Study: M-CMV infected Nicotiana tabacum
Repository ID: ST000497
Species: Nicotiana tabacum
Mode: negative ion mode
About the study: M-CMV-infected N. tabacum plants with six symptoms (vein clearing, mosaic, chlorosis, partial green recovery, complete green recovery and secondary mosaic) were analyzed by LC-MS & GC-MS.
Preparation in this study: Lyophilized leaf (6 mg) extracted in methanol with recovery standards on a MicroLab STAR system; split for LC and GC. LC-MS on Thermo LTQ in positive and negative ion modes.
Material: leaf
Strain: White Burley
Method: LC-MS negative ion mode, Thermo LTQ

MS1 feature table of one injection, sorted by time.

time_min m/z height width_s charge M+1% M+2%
6.05 415.2 1.8e3 2 - - -
6.05 609.9 9.0e2 3 - - -
6.05 847.3 3.8e3 3 - - -
6.05 349.7 3.6e3 2 - - -
6.05 955.7 2.5e3 12 - - -
6.05 515.5 2.4e3 4 - - -
6.05 757.6 2.2e3 4 - - -
6.05 730.9 1.9e3 3 - - -
6.05 769.8 1.7e3 5 - - -
6.05 929.5 1.4e3 9 - - -
6.05 728.8 1.3e3 5 - - -
6.05 197.2 1.2e3 8 - - -
6.05 538.6 1.2e3 9 - - -
6.05 251.2 1.1e3 6 - - -
6.06 651.0 2.1e3 4 - - -
6.06 729.8 2.1e3 12 - - -
6.06 393.3 2.1e3 3 - - -
6.06 769.2 1.8e3 5 - - -
6.06 868.4 1.8e3 2 - - -
6.06 894.0 1.1e3 4 - - -
6.06 341.4 1.1e3 9 - - -
6.06 580.7 1.1e3 7 - - -
6.06 300.5 8.7e2 4 - - -
6.06 967.8 8.0e2 6 - - -
6.07 698.8 3.5e3 21 - - -
6.07 657.0 2.0e3 7 - - -
6.07 415.5 1.7e3 3 - - -
6.07 443.5 1.3e3 13 - - -
6.07 365.4 1.3e3 11 - - -
6.07 313.4 1.1e3 9 - - -
6.07 981.1 8.8e2 3 - - -
6.08 299.4 1.7e3 5 - - -
6.08 310.6 1.6e3 3 - - -
6.08 753.1 1.6e3 3 - - -
6.08 951.5 1.5e3 8 - - -
6.08 550.7 1.2e3 3 - - -
6.08 954.9 2.9e3 4 1 79 -
6.08 844.4 2.1e3 5 - - -
6.08 878.6 1.9e3 8 - - -
6.08 390.1 1.4e3 6 - - -
6.08 587.6 1.3e3 4 - - -
6.08 168.1 1.2e3 37 - - -
6.08 812.3 1.2e3 4 - - -
6.08 116.1 1.1e3 11 - - -
6.08 555.6 9.3e2 6 - - -
6.09 709.7 3.1e3 7 - - -
6.09 355.0 3.0e3 9 - - -
6.09 529.6 2.6e3 4 - - -
6.09 452.6 2.1e3 2 - - -
6.09 633.5 1.4e3 5 - - -
6.09 983.1 1.3e3 9 - - -
6.09 649.4 1.2e3 4 - - -
6.09 549.5 1.2e3 4 - - -
6.09 250.3 1.1e3 11 - - -
6.09 514.4 9.4e2 3 - - -
6.10 618.8 3.8e3 10 1 63 -
6.10 924.4 3.2e3 5 - - -
6.10 668.7 3.1e3 5 - - -
6.10 623.6 2.5e3 3 - - -
6.10 952.5 2.0e3 9 - - -
6.10 803.6 1.9e3 6 1 78 -
6.10 463.5 1.7e3 3 - - -
6.10 371.9 1.5e3 3 - - -
6.10 686.8 1.5e3 13 - - -
6.10 369.4 1.2e3 8 - - -
6.10 407.9 1.2e3 4 - - -
6.10 914.3 1.1e3 3 - - -
6.10 449.6 1.1e3 6 - - -
6.10 965.8 1.0e3 4 - - -
6.10 598.6 6.9e2 3 - - -
6.11 955.3 2.5e3 2 - - -
6.11 650.7 2.2e3 6 - - -
6.11 211.2 1.1e3 5 - - -
6.11 783.7 1.0e3 2 - - -
6.11 507.6 9.8e2 4 - - -
6.11 337.5 8.8e2 5 - - -
6.11 941.5 4.2e3 5 - - -
6.11 400.1 3.3e3 3 - - -
6.11 579.6 2.2e3 6 - - -
6.11 464.6 1.6e3 4 - - -
6.11 879.3 1.5e3 5 - - -
6.11 239.2 1.4e3 9 - - -
6.11 676.7 1.4e3 5 - - -
6.11 933.8 1.3e3 9 - - -
6.11 259.4 1.2e3 16 - - -
6.11 521.7 1.2e3 9 - - -
6.11 704.6 1.2e3 8 - - -
6.11 291.4 1.1e3 16 - - -
6.11 677.6 1.1e3 5 - - -
6.11 209.2 7.7e2 7 - - -
6.12 410.5 2.8e3 3 - - -
6.12 328.5 2.2e3 2 - - -
6.12 824.7 2.1e3 11 - - -
6.12 707.6 1.9e3 7 - - -
6.12 479.7 1.7e3 3 - - -
6.12 957.0 1.6e3 13 - - -
6.12 271.4 1.5e3 10 - - -
6.12 465.5 1.4e3 5 - - -
6.12 670.6 1.3e3 5 - - -
6.12 415.1 1.2e3 11 - - -
